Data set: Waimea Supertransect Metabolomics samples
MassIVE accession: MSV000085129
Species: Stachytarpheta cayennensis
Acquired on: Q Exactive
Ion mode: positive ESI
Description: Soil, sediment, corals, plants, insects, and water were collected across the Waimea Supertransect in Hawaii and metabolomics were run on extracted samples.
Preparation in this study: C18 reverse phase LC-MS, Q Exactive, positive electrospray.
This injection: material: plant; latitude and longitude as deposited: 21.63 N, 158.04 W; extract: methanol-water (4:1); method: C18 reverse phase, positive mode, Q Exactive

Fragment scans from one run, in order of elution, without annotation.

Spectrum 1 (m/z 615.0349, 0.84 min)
m/z (Th),Intensity
98.976,353
124.991,705
143.002,999
161.012,450
186.991,643
205.002,894
223.012,319
248.992,767
404.997,855
423.008,546

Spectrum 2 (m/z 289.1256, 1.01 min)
m/z (Th),Intensity
84.960,37
90.977,204
136.991,29
155.002,55
180.981,35
219.898,29
220.935,86
237.908,97
265.903,24
289.126,999

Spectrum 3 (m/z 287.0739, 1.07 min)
m/z (Th),Intensity
166.963,106
241.033,29
287.074,999

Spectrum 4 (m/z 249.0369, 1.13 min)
m/z (Th),Intensity
84.960,30
88.998,22
115.013,41
143.009,31
161.012,27
168.988,35
184.952,23
186.998,101
225.914,37
249.037,999

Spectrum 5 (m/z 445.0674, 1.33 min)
m/z (Th),Intensity
154.963,430
172.974,187
181.015,443
223.062,798
252.999,425
271.010,872
293.031,527
307.046,203
311.041,999
369.048,562

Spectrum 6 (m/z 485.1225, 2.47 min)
m/z (Th),Intensity
185.042,85
191.032,47
216.764,43
323.074,113
323.148,37
339.068,159
352.783,42
353.083,109
417.678,45
485.123,999

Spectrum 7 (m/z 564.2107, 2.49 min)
m/z (Th),Intensity
86.006,77
132.011,435
189.127,105
199.112,86
217.122,260
259.078,48
348.126,999

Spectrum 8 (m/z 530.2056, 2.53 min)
m/z (Th),Intensity
201.127,999
211.112,84
217.122,95
219.138,221
229.122,465
247.133,605
265.143,66
331.099,130
332.104,301
350.143,73

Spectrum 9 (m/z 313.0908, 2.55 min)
m/z (Th),Intensity
143.002,48
207.063,122
235.057,999
248.901,65
263.052,104
281.063,244
295.079,54
313.090,556

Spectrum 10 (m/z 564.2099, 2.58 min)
m/z (Th),Intensity
86.007,96
132.011,539
157.808,59
189.128,204
195.066,114
199.113,109
217.122,412
240.727,59
348.126,999

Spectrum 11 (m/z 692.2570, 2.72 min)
m/z (Th),Intensity
122.027,306
199.112,402
211.111,42
227.106,42
229.122,999
350.142,209

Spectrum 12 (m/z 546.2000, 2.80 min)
m/z (Th),Intensity
120.996,100
138.022,362
140.068,483
199.112,425
200.119,49
201.127,49
211.112,52
215.107,41
229.122,713
230.130,999

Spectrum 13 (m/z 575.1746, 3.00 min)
m/z (Th),Intensity
165.991,34
213.129,36
217.047,124
231.137,32
233.154,60
249.149,44
293.064,45
361.089,101
413.138,39
575.175,999

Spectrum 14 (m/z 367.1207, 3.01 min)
m/z (Th),Intensity
128.071,120
129.074,67
199.112,999
200.119,69
201.127,46
211.111,59
215.107,48
229.122,820
230.130,583

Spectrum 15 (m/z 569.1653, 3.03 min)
m/z (Th),Intensity
253.120,360
270.123,519
271.130,999
327.120,735
341.136,532
357.131,866
415.173,273
431.168,510
433.183,247
481.148,149

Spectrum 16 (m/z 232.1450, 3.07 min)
m/z (Th),Intensity
165.055,62
187.112,78
201.127,999
214.131,176
232.145,369

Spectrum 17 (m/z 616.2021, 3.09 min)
m/z (Th),Intensity
122.027,229
167.070,46
199.112,387
211.112,72
213.128,51
227.107,52
229.122,999
231.138,59
350.142,113
383.148,49

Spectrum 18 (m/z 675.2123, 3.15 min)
m/z (Th),Intensity
199.113,51
229.122,134
265.110,76
297.100,91
327.161,70
387.181,193
391.120,52
451.143,999
625.172,90
675.212,704

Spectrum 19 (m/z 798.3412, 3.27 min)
m/z (Th),Intensity
105.070,90
125.060,48
165.091,218
193.086,146
211.096,999
229.107,53

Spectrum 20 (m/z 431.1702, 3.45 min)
m/z (Th),Intensity
107.086,75
119.086,65
147.044,62
189.055,85
191.071,119
197.136,56
201.165,79
207.066,90
376.659,56
431.169,999

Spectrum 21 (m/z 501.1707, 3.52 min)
m/z (Th),Intensity
169.023,44
211.034,50
241.044,117
255.060,146
273.071,999

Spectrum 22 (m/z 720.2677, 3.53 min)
m/z (Th),Intensity
183.117,49
186.104,67
199.112,465
201.127,112
207.101,52
211.112,261
213.129,53
229.122,999
231.138,51
247.133,150

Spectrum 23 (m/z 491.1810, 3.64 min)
m/z (Th),Intensity
105.070,59
133.065,151
145.028,48
177.054,237
195.065,999
311.128,41
417.188,329
491.177,224

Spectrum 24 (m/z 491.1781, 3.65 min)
m/z (Th),Intensity
105.070,43
133.065,177
177.054,155
195.065,999
417.188,108
491.174,59

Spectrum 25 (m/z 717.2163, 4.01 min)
m/z (Th),Intensity
137.060,89
217.047,263
259.060,41
361.089,112
368.905,47
411.774,42
603.927,57
610.605,43
653.508,44
717.218,999

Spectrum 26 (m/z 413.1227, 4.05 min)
m/z (Th),Intensity
147.044,482
159.044,450
175.039,695
189.055,291
191.070,907
193.050,279
205.049,225
207.065,999
363.086,258
413.121,529

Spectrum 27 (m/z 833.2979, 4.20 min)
m/z (Th),Intensity
175.036,999
205.047,280
429.154,45
453.151,109
833.295,583

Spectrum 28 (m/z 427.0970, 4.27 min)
m/z (Th),Intensity
161.023,441
175.039,83
189.018,803
193.049,94
207.029,999
207.065,93
221.044,710
323.091,115
351.086,95
377.065,118

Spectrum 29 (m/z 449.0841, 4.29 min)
m/z (Th),Intensity
175.039,230
176.042,200
193.049,258
194.053,173
207.065,700
208.068,643
229.047,230
243.026,999
364.090,120
405.094,208

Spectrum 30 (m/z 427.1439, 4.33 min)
m/z (Th),Intensity
133.065,187
161.060,999
189.054,229
193.049,175
203.068,201
207.029,177
207.065,209
221.046,159
221.080,768
427.138,319

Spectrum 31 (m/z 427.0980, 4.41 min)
m/z (Th),Intensity
147.044,223
161.023,762
165.055,239
175.039,419
189.018,502
193.049,999
205.049,221
207.029,352
207.065,437
221.044,576

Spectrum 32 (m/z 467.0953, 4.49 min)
m/z (Th),Intensity
197.021,235
229.047,999
231.026,67
359.089,42
391.116,40
435.105,116
439.099,44
467.091,641

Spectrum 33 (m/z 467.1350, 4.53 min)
m/z (Th),Intensity
197.021,78
198.029,999
201.052,84
202.060,126
229.047,347
230.055,102
261.073,129
407.111,136
435.105,242
439.137,141

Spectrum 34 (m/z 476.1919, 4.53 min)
m/z (Th),Intensity
147.044,72
175.039,248
193.050,250
207.065,999
435.104,180

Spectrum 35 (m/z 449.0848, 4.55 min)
m/z (Th),Intensity
147.044,77
175.039,173
176.042,150
193.049,211
194.053,153
207.065,685
208.068,602
243.026,999
405.094,434
449.083,280

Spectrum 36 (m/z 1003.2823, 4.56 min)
m/z (Th),Intensity
229.048,117
244.035,145
260.066,117
261.073,326
275.052,83
276.060,218
437.122,73
449.084,200
481.110,370
513.136,999

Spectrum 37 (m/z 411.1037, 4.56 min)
m/z (Th),Intensity
173.023,76
205.049,284
219.065,76
263.070,63
291.065,93
319.060,108
347.055,77
351.085,88
379.080,110
411.104,999

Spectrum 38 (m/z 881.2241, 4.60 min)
m/z (Th),Intensity
202.060,306
215.032,68
246.050,103
377.098,165
407.107,106
409.125,496
421.089,88
451.099,294
452.105,65
453.115,999

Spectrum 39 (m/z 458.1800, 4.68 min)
m/z (Th),Intensity
147.044,47
175.039,131
193.049,130
207.065,312
221.096,100
249.092,101
277.085,98
309.112,619
337.107,999

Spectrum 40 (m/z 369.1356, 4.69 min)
m/z (Th),Intensity
159.044,466
191.070,999
193.101,43
221.096,179
249.091,193
277.086,167
291.102,57
309.112,677
337.107,465
369.133,252

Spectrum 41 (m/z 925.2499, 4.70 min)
m/z (Th),Intensity
229.047,348
261.073,95
275.053,215
391.114,83
481.108,50
495.128,52
513.136,999

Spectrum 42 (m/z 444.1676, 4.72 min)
m/z (Th),Intensity
193.050,130
205.050,342
206.053,310
207.065,412
232.066,160
235.093,321
236.097,303
309.111,329
337.106,245
444.170,999

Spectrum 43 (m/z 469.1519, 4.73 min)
m/z (Th),Intensity
198.029,139
213.052,171
217.083,304
229.047,422
231.062,123
245.078,999
405.095,198
409.127,166
437.121,288
451.136,305

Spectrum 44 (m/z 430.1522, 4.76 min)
m/z (Th),Intensity
159.044,245
160.047,189
175.039,368
190.060,268
191.070,718
192.073,568
193.049,321
207.065,999
366.105,206
398.131,266

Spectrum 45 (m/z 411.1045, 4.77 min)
m/z (Th),Intensity
191.034,143
205.049,999
206.058,149
219.065,158
291.065,165
319.060,204
347.056,143
379.081,165
393.097,146
411.104,160

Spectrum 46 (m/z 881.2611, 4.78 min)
m/z (Th),Intensity
197.021,155
198.029,78
229.047,999
231.063,105
373.067,111
391.114,81
405.095,124
437.120,446
451.137,122
469.148,248

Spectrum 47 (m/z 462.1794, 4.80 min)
m/z (Th),Intensity
175.039,149
193.050,98
207.065,337
275.071,72
303.065,228
307.096,214
335.091,132
363.086,236
369.098,82
395.112,999

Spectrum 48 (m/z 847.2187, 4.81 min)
m/z (Th),Intensity
229.047,999
247.057,67
391.114,451
435.105,108
665.263,41

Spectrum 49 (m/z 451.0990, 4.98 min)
m/z (Th),Intensity
187.148,49
202.059,84
203.063,66
207.065,86
208.068,82
245.078,57
381.127,47
382.133,199
410.129,424
451.099,999

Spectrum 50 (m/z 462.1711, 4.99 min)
m/z (Th),Intensity
147.044,101
175.039,288
193.049,261
207.065,999

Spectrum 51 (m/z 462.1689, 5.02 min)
m/z (Th),Intensity
147.044,88
175.039,258
193.049,231
207.065,999

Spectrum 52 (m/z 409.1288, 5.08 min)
m/z (Th),Intensity
202.060,677
233.060,319
261.053,459
289.051,527
317.045,519
345.038,381
349.071,444
377.063,806
395.077,254
409.130,999

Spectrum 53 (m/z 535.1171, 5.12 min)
m/z (Th),Intensity
229.047,44
261.072,41
379.151,91
391.115,84
423.141,154
435.105,198
467.131,999

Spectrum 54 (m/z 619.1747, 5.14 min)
m/z (Th),Intensity
147.044,232
175.039,473
193.049,508
207.065,999
275.069,71
303.064,107
307.096,74
309.111,130
335.090,161
363.085,259

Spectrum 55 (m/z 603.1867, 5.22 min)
m/z (Th),Intensity
175.039,441
179.070,609
191.070,681
193.049,433
207.065,751
289.085,846
305.080,465
333.076,361
337.107,418
365.102,999

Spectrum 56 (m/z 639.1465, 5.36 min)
m/z (Th),Intensity
227.031,583
228.039,879
229.047,999
433.089,86

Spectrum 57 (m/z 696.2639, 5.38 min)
m/z (Th),Intensity
81.070,42
147.044,60
175.039,174
193.049,145
207.065,999
245.226,63
263.238,78
337.273,83
363.087,85

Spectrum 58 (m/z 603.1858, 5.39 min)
m/z (Th),Intensity
131.049,55
159.044,480
189.055,79
191.070,999
192.079,43
277.088,49
337.108,54
365.103,92
603.185,437

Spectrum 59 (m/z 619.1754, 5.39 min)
m/z (Th),Intensity
147.044,144
175.039,363
179.070,55
193.049,274
207.065,999
303.066,122
331.061,76
363.087,269
381.096,87
395.113,46

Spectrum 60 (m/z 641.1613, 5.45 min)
m/z (Th),Intensity
207.065,73
227.031,81
228.039,187
229.047,999
230.055,114
231.063,135
345.936,47
390.109,52
435.104,605
459.284,52

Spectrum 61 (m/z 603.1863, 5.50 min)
m/z (Th),Intensity
159.044,344
189.055,198
191.070,999
259.075,49
317.080,46
365.101,131
397.129,86
603.184,74

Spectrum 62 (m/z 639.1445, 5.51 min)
m/z (Th),Intensity
177.054,88
178.058,45
191.070,77
207.065,47
227.031,603
228.039,819
229.047,999
366.105,58
433.090,197
434.096,129

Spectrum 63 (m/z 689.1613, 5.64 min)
m/z (Th),Intensity
245.020,153
246.029,64
276.040,126
451.078,126
452.087,84
463.708,40
466.553,41
472.519,37
657.140,94
689.162,999

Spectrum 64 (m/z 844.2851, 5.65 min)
m/z (Th),Intensity
149.059,225
159.044,90
175.039,119
177.054,819
191.070,999
193.050,71
207.065,433
209.080,361
365.103,269
395.112,64

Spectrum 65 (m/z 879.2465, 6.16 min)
m/z (Th),Intensity
75.039,62
92.972,65
102.897,61
111.858,55
229.047,999
230.054,591
259.057,146
260.066,253
424.755,64

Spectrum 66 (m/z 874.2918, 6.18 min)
m/z (Th),Intensity
147.044,49
175.039,146
193.049,189
207.065,999
363.087,83

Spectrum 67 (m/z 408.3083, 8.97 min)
m/z (Th),Intensity
81.019,763
94.027,310
150.089,181
164.105,153
178.120,152
192.136,142
206.152,131
221.174,248
250.178,999
266.172,180

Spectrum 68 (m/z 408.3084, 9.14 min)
m/z (Th),Intensity
81.019,880
94.027,398
108.042,111
150.089,138
164.105,168
178.120,165
206.152,154
221.175,210
250.177,999
266.172,215

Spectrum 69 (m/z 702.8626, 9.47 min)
m/z (Th),Intensity
90.977,416
158.964,587
226.951,999
294.939,52
362.926,132

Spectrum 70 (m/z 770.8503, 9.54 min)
m/z (Th),Intensity
90.977,474
158.964,562
226.951,999
362.926,172
430.911,50

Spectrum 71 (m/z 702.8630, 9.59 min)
m/z (Th),Intensity
90.977,478
158.964,629
226.951,999
362.926,160

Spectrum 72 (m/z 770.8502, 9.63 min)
m/z (Th),Intensity
90.977,434
158.964,500
226.951,999
362.926,137

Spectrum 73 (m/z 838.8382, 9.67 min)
m/z (Th),Intensity
90.977,400
158.964,572
226.951,999
294.939,50
362.926,187
430.915,111

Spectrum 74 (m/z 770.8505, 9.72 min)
m/z (Th),Intensity
90.977,430
158.964,569
226.951,999
362.926,169
430.912,43

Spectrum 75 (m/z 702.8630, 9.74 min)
m/z (Th),Intensity
90.977,474
158.964,598
226.951,999
362.926,138

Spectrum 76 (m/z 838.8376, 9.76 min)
m/z (Th),Intensity
90.977,408
158.964,614
226.951,999
362.926,176
430.912,123

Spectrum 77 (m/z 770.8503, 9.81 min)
m/z (Th),Intensity
90.977,469
158.964,582
226.951,999
362.926,166
430.912,62

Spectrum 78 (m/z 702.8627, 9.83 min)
m/z (Th),Intensity
90.977,458
158.964,621
226.951,999
362.926,162

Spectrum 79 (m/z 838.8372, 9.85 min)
m/z (Th),Intensity
90.977,349
158.964,490
226.951,999
362.926,175
430.913,135

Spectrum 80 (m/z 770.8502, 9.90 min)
m/z (Th),Intensity
90.977,417
158.964,615
226.951,999
362.926,149
430.912,66

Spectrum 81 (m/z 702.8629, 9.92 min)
m/z (Th),Intensity
90.977,434
158.964,598
226.951,999
362.926,145

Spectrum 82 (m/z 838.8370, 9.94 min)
m/z (Th),Intensity
90.977,382
158.964,582
226.951,999
294.940,49
362.926,207
430.912,111

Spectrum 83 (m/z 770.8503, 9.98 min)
m/z (Th),Intensity
90.977,481
158.964,576
226.951,999
362.926,149
430.915,48

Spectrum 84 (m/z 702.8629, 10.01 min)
m/z (Th),Intensity
90.977,465
158.964,603
226.951,999
362.926,142

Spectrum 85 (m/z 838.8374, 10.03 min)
m/z (Th),Intensity
90.977,393
158.964,572
226.951,999
362.926,181
430.914,115

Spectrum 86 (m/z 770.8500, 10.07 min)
m/z (Th),Intensity
90.977,455
158.964,577
226.951,999
362.926,146
430.911,54

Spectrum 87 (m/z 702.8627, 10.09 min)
m/z (Th),Intensity
90.977,482
158.964,577
226.951,999
362.926,148

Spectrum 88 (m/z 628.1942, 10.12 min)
m/z (Th),Intensity
91.058,321
149.045,110
223.063,480
225.043,295
268.978,156
285.009,599
299.061,344
355.069,999
359.028,214
371.101,239

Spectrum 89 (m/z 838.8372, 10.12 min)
m/z (Th),Intensity
90.977,333
158.964,500
226.951,999
362.926,151
430.914,88

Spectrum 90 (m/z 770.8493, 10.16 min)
m/z (Th),Intensity
90.977,472
158.964,624
226.951,999
362.926,153
430.914,80

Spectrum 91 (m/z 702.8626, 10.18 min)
m/z (Th),Intensity
90.977,453
158.964,596
226.951,999
362.926,146

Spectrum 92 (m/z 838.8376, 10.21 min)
m/z (Th),Intensity
90.977,411
158.964,571
226.951,999
362.926,220
430.913,114

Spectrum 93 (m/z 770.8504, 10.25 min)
m/z (Th),Intensity
90.977,452
158.964,598
226.951,999
362.926,154
430.915,50

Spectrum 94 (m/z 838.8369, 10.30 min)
m/z (Th),Intensity
90.977,421
158.964,600
226.951,999
362.926,154
430.914,130

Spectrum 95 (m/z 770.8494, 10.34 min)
m/z (Th),Intensity
90.977,486
158.964,619
226.951,999
362.926,182
430.913,74

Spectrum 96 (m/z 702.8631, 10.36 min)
m/z (Th),Intensity
90.977,495
158.964,608
226.951,999
362.926,159

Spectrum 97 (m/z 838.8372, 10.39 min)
m/z (Th),Intensity
90.977,389
158.964,537
226.951,999
362.926,161
430.913,145

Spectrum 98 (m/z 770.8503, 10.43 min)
m/z (Th),Intensity
90.977,398
158.964,579
226.951,999
362.926,145
430.913,42

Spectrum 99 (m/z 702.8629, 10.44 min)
m/z (Th),Intensity
90.977,450
158.964,613
226.951,999
362.926,134

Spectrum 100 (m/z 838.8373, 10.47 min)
m/z (Th),Intensity
90.977,415
158.964,583
226.951,999
362.926,180
430.914,117
